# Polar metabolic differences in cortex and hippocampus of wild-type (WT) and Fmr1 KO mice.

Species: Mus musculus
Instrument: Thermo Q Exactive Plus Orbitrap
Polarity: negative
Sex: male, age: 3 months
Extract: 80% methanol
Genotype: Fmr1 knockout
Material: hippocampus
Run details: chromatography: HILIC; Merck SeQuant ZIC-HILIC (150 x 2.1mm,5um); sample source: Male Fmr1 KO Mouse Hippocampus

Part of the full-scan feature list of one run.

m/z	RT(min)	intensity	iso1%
76.969	9.87	6.6e5	-
115.075	9.87	3.6e5	-
133.013	9.91	3.5e7	4
115.002	9.91	4.8e6	4
94.979	9.91	1.8e6	-
71.012	9.91	4.1e5	-
112.050	9.94	4.1e5	-
445.053	9.94	2.2e6	12
275.022	9.94	5.3e5	7
78.958	9.96	1.5e7	-
135.029	9.96	2.6e6	-
333.059	9.96	4.0e5	-
238.977	9.96	3.7e5	-
505.989	10.01	3.6e6	-
266.968	10.01	1.0e6	4
527.958	10.01	5.4e5	26
334.880	10.03	1.3e6	6
289.033	10.03	1.1e6	8
338.989	10.03	4.0e5	7
321.063	10.06	1.2e6	11
506.992	10.06	4.3e5	-
319.044	10.06	6.2e5	11
236.902	10.08	2.4e6	-
402.995	10.08	2.3e6	11
76.969	10.08	6.9e5	-
314.880	10.08	3.9e5	-
254.913	10.09	2.4e6	-
560.141	10.09	1.8e6	20
535.038	10.09	6.5e5	16
565.048	10.10	1.7e7	17
179.055	10.10	1.7e7	7
94.979	10.10	1.8e6	-
174.946	10.10	1.5e6	-
93.033	10.10	1.4e6	-
87.007	10.10	4.6e5	-
272.000	10.11	3.5e5	-
161.045	10.13	1.5e6	-
277.033	10.13	1.4e6	-
285.019	10.13	3.8e5	8
128.034	10.18	1.2e6	7
112.050	10.18	3.6e5	-
473.082	10.18	1.7e6	16
395.064	10.18	9.0e5	13
135.029	10.20	5.4e6	5
401.060	10.20	5.4e6	13
207.014	10.20	6.8e5	7
146.045	10.20	5.6e5	-
303.083	10.20	2.5e7	12
285.073	10.20	1.5e7	12
443.017	10.20	8.9e5	-
96.008	10.22	3.9e5	-
184.985	10.25	4.0e6	4
128.034	10.25	1.1e6	-
152.985	10.27	3.5e5	-
363.055	10.30	8.6e5	-
89.023	10.32	5.3e6	-
362.051	10.34	7.7e6	-
106.040	10.39	5.3e5	-
78.958	10.42	2.4e6	-
93.033	10.42	1.5e6	-
563.114	10.44	1.3e6	-
607.175	10.44	5.0e5	26
489.077	10.44	3.1e6	16
174.040	10.49	9.5e6	-
175.024	10.49	2.9e6	-
124.006	10.49	1.5e6	-
146.045	10.49	1.2e6	6
145.061	10.49	6.9e5	-
130.050	10.49	6.0e5	-
346.056	10.49	3.9e5	-
205.035	10.54	1.4e6	7
94.979	10.56	1.8e6	-
275.089	10.56	4.6e5	-
241.012	10.56	4.4e5	10
174.040	10.58	2.2e6	-
175.024	10.58	7.1e5	-
124.006	10.58	3.8e5	-
471.066	10.64	4.6e5	19
271.057	10.64	4.6e5	11
289.068	10.66	6.1e5	12
259.022	10.71	5.3e6	7
174.040	10.73	2.4e6	-
175.024	10.73	7.4e5	-
89.023	10.75	4.0e6	-
353.005	10.76	9.0e5	9
78.958	10.83	2.4e6	-
244.952	10.83	4.9e5	-
226.942	10.83	3.9e5	-
236.023	10.83	5.0e5	10
611.145	10.85	4.8e6	26
305.069	10.86	8.4e5	25
174.040	10.88	7.1e6	-
175.024	10.88	2.0e6	-
166.974	10.88	1.4e6	4
124.006	10.88	8.3e5	-
133.013	10.88	8.0e5	-
88.039	10.88	6.7e5	-
145.061	10.88	3.4e5	-
89.023	10.90	3.4e6	-
174.040	10.97	2.2e6	-
